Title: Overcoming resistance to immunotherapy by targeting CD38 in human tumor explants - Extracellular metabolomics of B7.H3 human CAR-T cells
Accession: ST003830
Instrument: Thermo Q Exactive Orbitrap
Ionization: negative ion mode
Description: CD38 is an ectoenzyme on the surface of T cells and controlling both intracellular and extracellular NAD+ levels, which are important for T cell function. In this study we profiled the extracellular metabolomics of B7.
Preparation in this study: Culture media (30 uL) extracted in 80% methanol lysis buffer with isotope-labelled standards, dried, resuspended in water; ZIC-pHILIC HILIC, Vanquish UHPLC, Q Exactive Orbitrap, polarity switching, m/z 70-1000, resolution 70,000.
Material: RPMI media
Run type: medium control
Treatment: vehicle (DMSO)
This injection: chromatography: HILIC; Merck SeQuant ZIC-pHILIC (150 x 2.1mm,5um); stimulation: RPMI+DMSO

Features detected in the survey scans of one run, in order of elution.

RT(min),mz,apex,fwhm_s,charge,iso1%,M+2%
3.62,121.052,1.6e6,5,-,-,-
3.62,255.088,1.4e6,21,1,14,-
3.62,100.985,1.3e6,140,-,-,-
3.62,87.045,1.3e6,21,-,-,-
3.62,163.062,1.2e6,5,-,-,-
3.62,131.036,1.2e6,5,-,-,-
3.62,171.067,1.2e6,5,-,-,-
3.62,148.051,1.1e6,5,-,-,-
3.62,227.067,1.1e6,16,1,9,-
3.62,154.947,9.8e5,5,-,-,-
3.62,157.052,9.2e5,5,-,-,-
3.62,130.041,8.0e5,5,-,-,-
3.62,133.052,7.3e5,5,-,-,-
3.62,120.056,7.3e5,5,-,-,-
3.62,193.061,7.3e5,28,1,9,-
3.62,136.051,7.1e5,5,-,-,-
3.62,122.036,6.9e5,5,-,-,-
3.62,159.067,6.9e5,5,-,-,-
3.62,175.062,6.8e5,5,-,-,-
3.62,118.041,6.7e5,5,-,-,-
3.62,111.056,6.6e5,14,-,-,-
3.62,310.902,5.6e5,5,-,-,-
3.62,203.019,5.6e5,15,-,-,-
3.62,194.939,5.5e5,5,-,-,-
3.62,147.066,5.3e5,14,-,-,-
3.62,82.041,5.3e5,5,-,-,-
3.62,124.051,5.3e5,5,-,-,-
3.62,162.067,5.1e5,5,-,-,-
3.62,370.869,5.1e5,8,-,-,-
3.62,186.078,5.0e5,5,-,-,-
3.62,150.067,5.0e5,5,-,-,-
3.62,292.891,4.9e5,5,-,-,-
3.62,189.078,4.8e5,5,-,-,-
3.62,198.078,4.5e5,5,-,-,-
3.62,126.019,4.5e5,19,-,-,-
3.62,122.967,4.4e5,135,-,-,-
3.62,202.073,4.4e5,5,-,-,-
3.62,91.030,4.3e5,5,-,-,-
3.62,177.078,4.3e5,6,-,-,-
3.62,108.020,4.1e5,5,-,-,-
3.62,173.957,4.1e5,5,-,-,-
3.62,187.062,3.8e5,5,-,-,-
3.62,210.078,3.7e5,6,-,-,-
3.62,200.056,3.6e5,30,-,-,-
3.62,200.094,3.4e5,8,-,-,-
3.62,105.045,3.3e5,5,-,-,-
3.62,144.056,3.3e5,6,-,-,-
3.62,160.051,3.1e5,6,-,-,-
3.62,216.089,3.0e5,7,-,-,-
3.62,125.072,2.9e5,16,-,-,-
3.62,147.030,2.9e5,22,-,-,-
3.62,208.072,2.8e5,7,-,-,-
3.62,233.924,2.8e5,6,-,-,-
3.62,201.078,2.8e5,6,-,-,-
3.62,146.072,2.6e5,6,-,-,-
3.66,225.051,3.5e5,26,-,-,-
3.66,212.002,2.7e5,14,-,-,-
3.68,165.055,3.2e5,21,-,-,-
3.70,145.014,1.6e6,31,-,-,-
3.70,243.050,6.3e5,22,-,-,-
3.70,221.030,3.7e5,30,-,-,-
3.70,151.059,3.0e5,16,-,-,-
3.70,299.040,2.6e5,28,-,-,-
3.72,178.047,1.9e6,28,2,18,-
3.72,138.056,1.0e6,26,1,9,-
3.72,345.126,4.9e5,13,1,21,-
3.72,122.061,3.9e5,15,-,-,-
3.72,169.014,3.0e5,36,-,-,-
3.72,350.017,2.8e5,15,-,-,-
3.74,211.072,1.5e6,17,-,-,-
3.74,194.045,1.0e6,16,1,17,-
3.74,190.048,2.8e5,14,-,-,-
3.76,230.038,5.1e5,22,-,-,-
3.76,149.047,4.5e5,19,-,-,-
3.78,177.022,1.2e6,22,1,11,-
3.78,166.051,9.5e5,17,1,8,10
3.78,73.029,8.4e5,10,-,-,-
3.78,248.997,6.0e5,16,-,-,-
3.80,154.014,2.0e6,17,1,8,-
3.80,204.033,1.9e6,21,-,-,-
3.80,124.004,6.5e5,14,-,-,-
3.80,126.056,5.4e5,23,-,-,-
3.80,251.912,3.5e5,14,-,-,-
3.80,203.002,3.5e5,16,-,-,-
3.80,359.043,2.8e5,10,-,-,-
3.81,247.045,4.6e5,25,-,-,-
3.81,210.088,4.0e5,33,-,-,-
3.81,358.104,3.7e5,31,-,-,-
3.81,232.119,3.3e5,34,-,-,-
3.83,132.056,7.4e5,5,-,-,-
3.83,232.924,5.5e5,5,-,-,-
3.83,121.052,5.3e5,5,-,-,-
3.85,99.009,2.2e6,13,1,6,-
3.85,194.049,1.6e6,23,1,9,6
3.85,141.019,2.8e5,36,-,-,-
3.87,357.101,2.0e6,32,-,-,-
3.87,182.045,1.1e6,32,1,11,-
3.87,228.051,8.6e5,35,1,11,-
3.87,115.003,6.7e5,30,-,-,-
3.87,204.051,2.9e5,23,-,-,-
3.89,185.009,7.3e5,17,-,-,-
3.89,218.066,6.7e5,14,-,-,-
3.89,164.035,4.3e5,27,-,-,-
3.93,224.020,5.7e5,14,-,-,-
3.93,196.025,4.2e5,32,-,-,-
3.93,383.091,3.6e5,37,-,-,-
3.93,474.136,3.0e5,12,-,-,-
3.93,198.991,2.6e5,13,-,-,-
3.95,132.056,1.4e6,7,-,-,-
3.95,232.924,1.2e6,5,-,-,-
3.95,121.052,1.0e6,5,-,-,-
3.95,180.030,1.0e6,27,1,11,-
3.95,136.040,6.4e5,32,-,-,-
3.95,171.067,6.1e5,12,-,-,-
3.95,157.052,5.8e5,12,-,-,-
3.95,133.052,5.3e5,12,-,-,-
3.95,117.019,4.0e5,15,-,-,-
3.95,310.901,3.6e5,9,-,-,-
3.97,400.111,4.0e5,35,-,-,-
3.97,248.056,3.9e5,17,-,-,-
3.97,297.084,3.1e5,35,-,-,-
3.99,290.105,1.0e6,35,-,-,-
3.99,589.161,9.6e5,25,-,-,-
3.99,258.061,4.2e5,38,-,-,-
4.03,212.056,3.2e5,49,-,-,-
4.05,355.073,4.3e5,29,-,-,-
4.05,291.097,3.5e5,25,-,-,-
4.05,241.046,3.3e5,24,-,-,-
4.06,127.003,2.1e6,20,1,6,-
4.06,333.091,1.8e6,33,-,-,-
4.06,169.061,1.5e6,25,-,-,-
4.06,145.052,1.1e6,5,-,-,-
4.06,157.077,9.5e5,30,-,-,-
4.06,148.051,6.4e5,5,-,-,-
4.06,163.062,6.3e5,6,-,-,-
4.06,118.041,5.1e5,10,-,-,-
4.06,122.048,4.5e5,25,-,-,-
4.06,175.062,4.1e5,15,-,-,-
4.06,93.046,3.8e5,25,-,-,-
4.06,189.078,3.3e5,5,-,-,-
4.06,108.033,3.2e5,27,-,-,-
4.06,184.080,3.1e5,37,-,-,-
4.06,590.164,3.0e5,23,-,-,-
4.06,116.050,2.6e5,18,-,-,-
4.08,135.031,4.9e5,14,-,-,-
4.10,115.040,1.6e6,15,-,-,-
4.10,486.136,5.0e5,15,-,-,-
4.10,354.987,4.8e5,28,-,-,-
4.12,245.030,2.4e6,18,1,11,-
4.12,230.066,2.3e6,14,1,12,-
4.12,212.002,1.8e6,15,1,11,-
4.12,170.045,1.5e6,16,1,8,-
4.12,222.077,5.8e5,24,-,-,-
4.12,533.112,4.8e5,20,1,22,-
4.12,429.027,2.9e5,31,-,-,-
4.14,249.062,2.0e6,16,1,11,-
4.14,256.065,1.5e6,30,-,-,-
4.14,181.995,6.9e5,15,-,-,-
4.14,198.040,5.6e5,23,-,-,-
4.14,124.053,2.9e5,25,-,-,-
4.14,123.051,2.7e5,23,-,-,-
4.16,247.033,9.1e5,27,-,-,-
4.16,437.013,4.3e5,33,1,25,-
4.18,186.040,6.5e5,21,-,-,-
4.18,152.035,2.9e5,40,-,-,-
4.20,136.051,2.7e6,5,-,-,-
4.20,122.036,2.5e6,5,-,-,-
4.20,171.067,2.2e6,6,-,-,-
4.20,175.062,2.2e6,6,-,-,-
4.20,157.052,2.1e6,5,-,-,-
4.20,134.036,2.0e6,5,-,-,-
4.20,151.051,1.9e6,66,1,9,-
4.20,159.067,1.9e6,12,-,-,-
4.20,133.052,1.7e6,5,-,-,-
4.20,118.041,1.5e6,5,-,-,-
4.20,120.056,1.4e6,6,-,-,-
4.20,202.073,1.4e6,5,-,-,-
4.20,133.040,1.3e6,24,1,8,-
4.20,186.078,1.3e6,6,-,-,-
4.20,162.067,1.3e6,8,-,-,-
4.20,130.041,1.2e6,6,-,-,-
4.20,187.062,1.2e6,5,-,-,-
4.20,137.035,1.2e6,5,-,-,-
4.20,177.078,1.2e6,6,-,-,-
4.20,125.035,1.2e6,5,-,-,-
4.20,149.047,1.1e6,7,-,-,-
4.20,107.025,1.1e6,5,-,-,-
4.20,161.045,1.1e6,18,-,-,-
4.20,198.078,1.1e6,7,-,-,-
4.20,95.025,1.1e6,5,-,-,-
4.20,154.947,1.0e6,5,-,-,-
4.20,214.073,9.9e5,5,-,-,-
4.20,82.041,9.8e5,5,-,-,-
4.20,172.062,9.5e5,7,-,-,-
4.20,166.062,9.3e5,9,-,-,-
4.20,173.083,9.2e5,6,-,-,-
4.20,110.036,9.1e5,5,-,-,-
4.20,92.025,8.7e5,5,-,-,-
4.20,119.025,8.7e5,5,-,-,-
4.20,124.051,8.6e5,5,-,-,-
4.20,160.062,8.3e5,5,-,-,-
4.20,173.046,8.3e5,5,-,-,-
4.20,160.051,8.1e5,6,-,-,-
4.20,167.046,8.0e5,28,-,-,-
4.20,225.088,8.0e5,7,-,-,-
4.20,184.061,7.7e5,6,-,-,-
4.20,479.196,7.7e5,40,-,-,-
4.20,90.009,7.3e5,5,-,-,-
4.20,178.062,7.1e5,5,-,-,-
4.20,229.083,7.0e5,15,-,-,-
4.20,158.045,7.0e5,23,-,-,-
4.20,105.046,6.9e5,5,-,-,-
4.20,146.036,6.8e5,3,-,-,-
4.20,91.030,6.6e5,5,-,-,-
4.20,139.051,6.5e5,9,-,-,-
4.20,146.072,6.4e5,7,-,-,-
4.20,228.089,6.3e5,8,-,-,-
4.20,83.025,6.1e5,9,-,-,-
4.20,113.035,6.1e5,5,-,-,-
4.20,97.040,5.9e5,7,-,-,-
4.20,200.057,5.9e5,6,-,-,-
4.20,174.067,5.8e5,5,-,-,-
4.20,81.046,5.3e5,7,-,-,-
4.20,127.051,5.3e5,8,-,-,-
4.20,120.020,5.2e5,3,-,-,-
4.20,174.077,4.9e5,5,-,-,-
4.20,112.040,4.9e5,25,-,-,-
4.20,196.062,4.7e5,7,-,-,-
4.20,154.064,4.7e5,17,-,-,-
4.20,116.025,4.5e5,5,-,-,-
4.20,149.035,4.5e5,5,-,-,-
4.20,188.092,4.5e5,33,-,-,-
4.20,155.082,4.4e5,22,-,-,-
4.20,226.073,4.3e5,3,-,-,-
4.20,93.009,4.3e5,5,-,-,-
4.20,176.046,4.2e5,3,-,-,-
4.20,159.030,4.1e5,14,-,-,-
4.20,96.009,4.1e5,8,-,-,-
4.20,99.020,4.0e5,7,-,-,-
4.20,199.073,3.9e5,7,-,-,-
4.20,149.994,3.9e5,15,-,-,-
4.20,158.036,3.8e5,5,-,-,-
4.20,155.046,3.5e5,8,-,-,-
4.20,334.095,3.4e5,33,-,-,-
4.20,167.057,3.3e5,6,-,-,-
4.20,268.094,3.3e5,10,-,-,-
4.20,155.035,3.3e5,10,-,-,-
4.20,185.046,3.2e5,8,-,-,-
4.20,165.030,3.1e5,8,-,-,-
4.20,162.031,3.1e5,6,-,-,-
4.20,256.093,3.0e5,15,-,-,-
4.20,114.019,3.0e5,13,-,-,-
4.20,195.041,2.8e5,28,-,-,-
4.26,389.091,9.7e5,25,-,-,-
4.26,242.012,9.4e5,16,1,14,-
4.26,153.990,5.1e5,14,-,-,-
4.28,608.174,1.7e6,23,-,-,-
4.28,158.082,2.6e5,31,-,-,-
4.30,75.009,1.8e6,15,-,-,-
4.30,154.998,1.3e6,20,-,-,-
4.30,95.980,1.2e6,270,-,-,-
4.30,463.117,9.7e5,33,-,-,-
4.30,103.003,9.2e5,22,-,-,-
4.30,685.203,4.3e5,22,-,-,-
4.30,291.089,4.0e5,13,-,-,-
4.31,241.035,4.4e5,23,-,-,-
4.31,365.089,3.3e5,14,-,-,-
4.31,629.154,3.1e5,24,-,-,-
4.33,394.964,1.2e6,25,-,-,-
4.33,285.024,1.1e6,16,1,13,-
4.33,609.176,4.5e5,20,1,22,-
4.35,474.172,6.5e5,15,1,27,-
4.35,395.065,3.6e5,40,-,-,-
4.35,360.156,3.1e5,46,-,-,-
4.35,200.002,3.0e5,12,-,-,-
4.35,544.177,2.7e5,15,-,-,-
4.37,141.067,2.0e6,17,1,7,-
4.37,132.056,7.3e5,5,-,-,-
4.37,438.134,6.8e5,55,1,24,-
4.37,345.065,3.7e5,10,-,-,-
4.37,353.097,3.1e5,10,-,-,-
4.37,464.121,2.9e5,33,-,-,-
4.39,240.085,3.8e5,37,-,-,-
4.39,131.071,3.7e5,28,-,-,-
4.41,289.111,3.6e5,17,-,-,-
4.43,188.986,2.8e5,12,-,-,-
4.45,725.195,4.8e5,48,1,39,-
4.45,231.141,3.5e5,47,-,-,-
4.45,351.076,2.7e5,53,-,-,-
4.47,137.072,2.7e6,21,-,-,-
4.47,132.056,1.5e6,5,-,-,-
4.47,232.924,1.3e6,3,-,-,-
4.47,145.052,1.3e6,5,-,-,-
4.47,121.052,1.2e6,5,-,-,-
4.47,435.133,1.1e6,13,-,-,-
4.47,307.097,1.1e6,53,-,-,-
4.47,277.017,1.1e6,8,1,16,-
4.47,154.947,9.9e5,5,-,-,-
4.47,329.094,9.1e5,55,-,-,-
4.47,163.062,8.3e5,6,-,-,-
4.47,171.067,8.3e5,5,-,-,-
4.47,148.051,7.6e5,5,-,-,-
4.47,157.052,7.4e5,5,-,-,-
4.47,408.105,6.5e5,14,1,20,-
4.47,130.041,6.1e5,6,-,-,-
4.47,175.062,5.7e5,11,-,-,-
4.47,133.052,5.5e5,5,-,-,-
4.47,118.041,5.4e5,5,-,-,-
4.47,186.078,4.9e5,5,-,-,-
4.47,159.067,4.7e5,3,-,-,-
4.47,162.067,4.3e5,6,-,-,-
4.47,120.056,4.1e5,13,-,-,-
4.47,189.077,4.0e5,21,-,-,-
4.47,198.078,4.0e5,12,-,-,-
4.47,177.078,3.5e5,6,-,-,-
4.47,150.067,3.1e5,16,-,-,-
4.47,215.056,2.9e5,33,-,-,-
4.47,138.067,2.6e5,21,-,-,-
4.49,76.970,1.6e6,178,-,-,-
4.49,87.008,1.5e6,24,-,-,-
4.49,215.067,2.6e5,17,-,-,-
4.51,307.140,2.7e5,53,-,-,-
4.53,188.062,5.6e5,48,-,-,-
4.53,157.087,4.8e5,32,-,-,-
4.53,132.012,4.2e5,22,-,-,-
4.53,86.025,2.9e5,46,-,-,-
4.53,465.180,2.7e5,52,-,-,-
4.54,543.109,1.4e6,15,1,33,-
4.54,144.103,6.0e5,20,-,-,-
4.54,118.038,4.6e5,48,-,-,-
4.54,263.098,3.6e5,57,-,-,-
4.56,327.128,7.7e5,29,-,-,-
4.56,211.024,6.5e5,9,-,-,-
4.56,219.051,3.4e5,25,-,-,-
4.58,145.014,9.8e5,23,-,-,-
4.58,177.040,6.2e5,33,-,-,-
4.58,112.047,3.0e5,9,-,-,-
4.60,151.003,8.3e5,7,-,-,-
4.60,113.048,4.9e5,15,-,-,-
4.60,103.999,3.7e5,171,-,-,-
4.62,236.092,1.1e6,34,-,-,-
4.62,218.563,3.6e5,43,-,-,-
4.64,227.019,9.0e5,25,-,-,-
4.64,389.058,4.9e5,48,-,-,-
4.64,391.014,4.8e5,23,-,-,-
4.64,333.063,3.3e5,14,-,-,-
4.64,479.160,2.7e5,44,-,-,-
4.66,99.008,6.2e5,26,-,-,-
4.66,269.030,5.4e5,24,-,-,-
4.66,443.063,5.0e5,13,-,-,-
4.66,315.035,4.5e5,29,-,-,-
4.66,183.029,4.3e5,34,-,-,-
4.66,240.051,3.0e5,29,-,-,-
4.68,115.070,1.2e6,15,-,-,-
4.68,151.003,8.8e5,6,-,-,-
4.68,169.014,7.1e5,30,-,-,-
4.68,309.022,4.6e5,21,-,-,-
4.70,218.054,2.9e5,36,-,-,-
4.70,155.002,2.6e5,22,-,-,-
4.72,243.050,2.3e6,24,1,13,-
4.72,85.029,9.9e5,21,-,-,-
4.72,288.044,9.3e5,24,1,19,-
4.72,210.040,7.1e5,20,-,-,-
4.72,628.183,3.8e5,22,1,46,-
4.72,228.136,3.7e5,49,-,-,-
4.72,146.082,3.3e5,38,-,-,-
4.72,510.081,3.0e5,23,-,-,-
4.72,159.067,2.7e5,14,-,-,-
4.72,331.047,2.6e5,9,-,-,-
4.74,399.023,8.7e5,15,-,-,-
4.74,477.052,7.3e5,22,1,24,-
4.74,125.024,3.1e5,38,-,-,-
4.74,139.003,2.7e5,26,-,-,-
4.76,110.975,2.5e6,17,-,-,-
4.76,151.003,6.9e5,13,-,-,-
4.76,244.099,4.2e5,20,-,-,-
4.76,195.049,4.1e5,32,-,-,-
4.76,225.040,3.4e5,26,-,-,-
4.77,509.077,1.5e6,22,-,-,-
4.77,115.003,1.1e6,26,-,-,-
4.77,221.066,1.1e6,33,1,14,-
4.77,117.019,1.1e6,31,-,-,-
4.77,258.076,7.6e5,14,-,-,-
4.77,164.063,7.6e5,21,-,-,-
4.77,165.040,6.0e5,21,-,-,-
4.77,499.138,4.7e5,17,-,-,-
4.77,305.096,3.8e5,33,-,-,-
4.77,350.036,3.2e5,26,-,-,-
4.77,96.985,2.7e5,157,-,-,-
4.79,352.105,1.3e6,52,1,10,-
4.79,189.004,9.7e5,36,-,-,-
4.79,573.139,8.8e5,16,-,-,-
4.79,463.084,5.6e5,21,-,-,-
4.81,265.074,8.4e5,36,-,-,-
4.81,312.094,2.9e5,32,-,-,-
4.81,71.019,2.8e5,26,-,-,-
4.83,221.030,8.4e5,30,-,-,-
4.83,322.077,6.2e5,39,-,-,-
4.83,312.108,4.3e5,14,-,-,-
4.83,153.019,3.3e5,35,-,-,-
